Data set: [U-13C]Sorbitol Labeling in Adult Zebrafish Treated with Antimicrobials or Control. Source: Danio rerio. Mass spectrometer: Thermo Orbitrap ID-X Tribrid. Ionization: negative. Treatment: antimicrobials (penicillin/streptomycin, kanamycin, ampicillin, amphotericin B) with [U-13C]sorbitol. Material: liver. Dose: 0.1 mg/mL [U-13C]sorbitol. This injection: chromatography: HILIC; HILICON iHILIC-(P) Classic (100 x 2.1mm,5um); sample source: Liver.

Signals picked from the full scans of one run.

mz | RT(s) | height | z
603.354 | 82 | 6.1e3 | -
224.165 | 82 | 6.0e3 | -
389.164 | 82 | 5.3e3 | -
857.519 | 82 | 5.1e3 | 1
787.511 | 82 | 4.3e3 | -
299.186 | 82 | 3.7e3 | -
99.009 | 82 | 3.4e3 | -
313.238 | 82 | 3.3e3 | -
273.207 | 82 | 3.3e3 | -
73.546 | 82 | 3.0e3 | -
883.534 | 83 | 2.4e4 | -
806.498 | 83 | 1.9e4 | 1
766.539 | 83 | 1.8e4 | -
817.580 | 83 | 1.2e4 | -
271.227 | 83 | 9.9e3 | -
294.189 | 83 | 8.8e3 | -
207.139 | 83 | 7.2e3 | -
285.170 | 83 | 5.2e3 | -
275.186 | 83 | 3.3e3 | -
235.170 | 83 | 3.0e3 | -
742.540 | 83 | 2.9e3 | -
300.181 | 83 | 2.8e3 | -
299.260 | 83 | 2.6e3 | -
899.565 | 83 | 2.5e3 | -
318.228 | 83 | 2.0e4 | 1
227.165 | 83 | 1.5e4 | 1
407.169 | 83 | 1.3e4 | -
881.519 | 83 | 5.0e3 | 1
277.202 | 83 | 2.9e3 | -
125.061 | 83 | 2.8e3 | -
197.154 | 84 | 1.1e4 | 1
226.181 | 84 | 8.5e3 | -
269.139 | 84 | 7.6e3 | -
214.191 | 84 | 5.9e3 | -
169.050 | 84 | 4.6e3 | -
323.170 | 84 | 4.3e3 | -
239.165 | 84 | 4.0e3 | -
737.496 | 84 | 3.4e3 | -
259.191 | 84 | 3.3e3 | -
293.187 | 84 | 2.9e4 | -
